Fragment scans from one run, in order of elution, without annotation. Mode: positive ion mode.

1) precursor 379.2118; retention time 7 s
149.0237[126],
154.9321[94],
172.9433[67],
196.9422[87],
214.9541[999],
232.9619[122],
256.9652[222],
256.9986[92],
258.9436[152],
258.9638[201],
275.0077[59],
276.9810[47],
279.0911[106],
280.0955[154],
318.9779[53],
319.0034[72],
337.0147[51],
379.2162[40]

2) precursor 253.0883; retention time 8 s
59.0623[378],
88.9366[28],
114.9521[28],
116.9679[737],
134.9781[56],
152.9891[21],
195.0355[999],
253.0889[107]

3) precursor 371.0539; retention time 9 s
59.0616[341],
59.0751[59],
116.9673[221],
134.9764[90],
195.0353[801],
206.9296[143],
232.9883[177],
250.9962[52],
251.0197[35],
268.2607[145],
268.9476[72],
310.8838[34],
311.0151[58],
329.0029[165],
329.0391[80],
353.0513[36],
355.0715[42],
371.0489[999]

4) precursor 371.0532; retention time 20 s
59.0580[46],
80.9442[74],
116.9613[443],
129.0456[152],
134.9754[45],
184.8481[64],
195.0266[999],
250.7923[61],
250.8069[61],
252.9410[96],
266.9940[56],
268.2497[325],
268.9370[155],
301.0619[60],
310.9787[61],
310.9925[68],
328.9937[297],
346.8847[64]

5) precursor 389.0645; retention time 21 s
71.0389[30],
88.0638[29],
116.9673[336],
134.9779[56],
177.0423[383],
195.0350[999],
230.0474[56],
283.0508[166],
336.0531[52],
371.0547[206],
389.0600[65]

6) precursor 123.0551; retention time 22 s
51.0235[79],
52.0185[44],
52.0312[29],
53.0388[244],
78.0313[437],
79.0411[36],
80.0473[999],
96.0415[93],
106.0234[68]

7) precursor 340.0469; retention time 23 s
104.1044[36],
112.8969[146],
114.8942[163],
160.0419[42],
165.9641[61],
176.0076[814],
176.0646[999],
208.0138[163],
219.9658[42],
229.9749[65],
238.9963[92],
241.9985[600],
257.9885[157],
258.0091[132],
258.0640[69],
279.9104[80],
279.9647[40],
279.9729[177]

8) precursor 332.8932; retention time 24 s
136.9404[999],
234.9181[592],
332.8955[142]

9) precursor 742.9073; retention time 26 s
136.9383[264],
218.9410[284],
292.8750[253],
300.9457[525],
316.9181[382],
332.8927[143],
382.9529[149],
398.9196[178],
464.9452[350],
480.9149[298],
480.9342[227],
496.8928[170],
546.7861[198],
562.7610[177],
562.9315[536],
578.9022[413],
644.9318[318],
742.9058[999]

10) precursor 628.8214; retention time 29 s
136.9400[253],
138.9371[293],
176.8751[762],
234.9191[501],
236.9174[786],
290.8797[513],
292.8772[248],
300.9388[270],
332.8916[692],
332.9212[340],
334.8771[360],
334.8959[824],
415.2550[296],
432.8681[539],
470.7892[360],
530.8398[894],
584.8052[401],
628.8203[999]

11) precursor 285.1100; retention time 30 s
116.9663[11],
119.0862[5],
120.9661[65],
150.9559[16],
153.0407[8],
162.0999[14],
190.1728[5],
199.0299[9],
202.9682[154],
225.1581[6],
232.1753[10],
249.1912[10],
250.1907[10],
250.2209[7],
267.1900[17],
268.2056[8],
268.2270[20],
285.1103[999]

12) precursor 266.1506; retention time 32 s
101.0594[9],
116.0550[82],
131.1152[10],
137.0611[20],
140.1283[20],
164.1068[44],
204.1446[12],
231.0936[39],
248.2014[94],
249.1124[154],
249.1573[67],
249.1643[74],
249.1940[27],
250.0090[40],
266.1494[999]

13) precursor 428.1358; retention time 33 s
159.1119[12],
232.9890[42],
234.1459[21],
290.1548[16],
308.1718[24],
346.1304[25],
410.2352[18],
428.1396[999]

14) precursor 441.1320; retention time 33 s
176.8763[7],
181.0915[15],
195.0394[42],
314.2005[20],
321.2216[20],
343.1135[21],
381.0185[11],
382.0881[11],
388.2566[11],
396.9662[22],
441.1344[999]

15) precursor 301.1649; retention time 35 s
55.0214[252],
98.9726[39],
113.0607[999],
117.0785[42],
131.0879[101],
136.9433[248],
148.1282[48],
168.1668[51],
180.9778[957],
185.1299[53],
188.9933[40],
198.9957[152],
202.1694[42],
218.9421[44],
241.0374[145],
245.0625[61],
283.1637[49],
284.2061[116]

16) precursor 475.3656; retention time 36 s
59.0624[141],
60.0659[25],
100.1122[77],
292.1983[23],
302.1907[26],
376.2582[755],
475.3605[999]

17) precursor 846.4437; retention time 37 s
119.0862[128],
135.0805[37],
281.1388[81],
295.1176[21],
397.1998[21],
415.2101[999],
432.2368[427],
846.4399[157]

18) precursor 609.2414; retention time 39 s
116.9688[101],
195.0363[999],
609.2386[312]

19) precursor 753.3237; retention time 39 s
339.1208[271],
437.1922[139],
438.1990[21],
453.1665[999],
753.3232[25]

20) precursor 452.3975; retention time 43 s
89.0606[96],
100.1143[97],
133.0860[190],
177.1106[142],
195.0545[116],
239.1515[999],
258.1939[89],
323.1992[50],
374.1693[90],
392.1796[316],
393.1971[73],
417.2311[76],
417.3334[57],
434.2631[77],
435.2128[410],
435.3196[77],
435.3611[353],
452.3950[995]

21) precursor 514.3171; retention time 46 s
55.0566[15],
83.0871[43],
100.1135[400],
119.0863[185],
135.0808[45],
281.1390[34],
415.2113[291],
512.6769[19],
514.3145[999]

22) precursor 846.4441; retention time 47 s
119.0858[111],
135.0807[28],
281.1378[59],
415.2109[999],
432.2379[474],
846.4355[205]

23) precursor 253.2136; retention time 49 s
59.0626[380],
81.0708[25],
88.9370[27],
95.0865[29],
114.9519[26],
116.9680[696],
134.9786[57],
141.0542[31],
152.9894[23],
183.1012[50],
195.0357[999],
217.1942[34],
235.2060[45],
253.2154[75]

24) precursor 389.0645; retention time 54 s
116.9684[298],
134.9791[40],
152.9890[22],
195.0361[999],
371.0545[191],
389.0636[51]

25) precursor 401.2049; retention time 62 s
59.0626[999],
88.0781[92],
214.9493[50],
240.1338[117],
241.2154[45],
258.1602[49],
289.0692[155],
296.9570[65],
302.2674[147],
329.2967[66],
338.9846[61],
340.9649[68],
341.0855[68],
365.2851[77],
366.2855[35],
383.2984[36],
383.3309[48],
384.2746[86]

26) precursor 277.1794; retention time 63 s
98.9759[324],
131.0825[72],
157.0148[334],
158.0119[181],
159.0003[97],
159.0789[112],
159.1195[81],
161.0983[66],
177.0896[108],
179.1062[133],
201.1372[78],
203.1043[60],
217.0184[419],
217.0440[154],
219.1376[85],
221.1158[272],
235.1698[461],
277.1800[999]

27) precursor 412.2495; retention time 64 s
83.0872[134],
100.1122[999],
107.0805[71],
128.1064[73],
148.8926[67],
150.0264[90],
217.0133[74],
217.0297[74],
218.0197[140],
232.9805[271],
293.0013[185],
311.1843[49],
352.0422[258],
352.1415[69],
352.1796[103],
371.1679[53],
395.2301[91],
412.2488[253]

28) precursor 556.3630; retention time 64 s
100.1137[138],
119.0896[26],
135.0813[26],
161.1294[55],
161.1413[17],
184.0768[25],
195.0393[12],
244.2649[272],
323.1840[33],
371.2310[16],
457.2539[179],
494.2497[28],
496.1428[23],
496.1624[14],
496.1970[28],
497.2045[28],
539.3971[24],
556.3640[999]

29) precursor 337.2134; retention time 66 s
59.0621[386],
68.9944[19],
157.0161[19],
174.9207[51],
201.0434[70],
216.9505[119],
216.9740[23],
253.0032[12],
277.0263[151],
277.1517[77],
278.0276[26],
279.0858[114],
279.0982[109],
295.0404[53],
319.1916[14],
320.1770[55],
320.2426[55],
337.2109[999]

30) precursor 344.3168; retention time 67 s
119.0876[26],
152.0637[52],
153.0659[21],
157.0972[30],
161.1336[28],
215.0256[65],
228.1002[26],
229.1074[47],
233.0374[44],
251.0457[52],
291.2697[35],
309.2071[55],
309.2734[24],
326.0614[50],
327.0101[31],
327.0797[999],
327.2050[122]

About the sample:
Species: Homo sapiens
Sample: strain: Huh-7; material: cultured liver cells; method: positive mode QTOF
Data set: Metabolomics Workbench ST000665 - GNPS - Nonalcoholic fatty liver disease (NAFLD) Studies
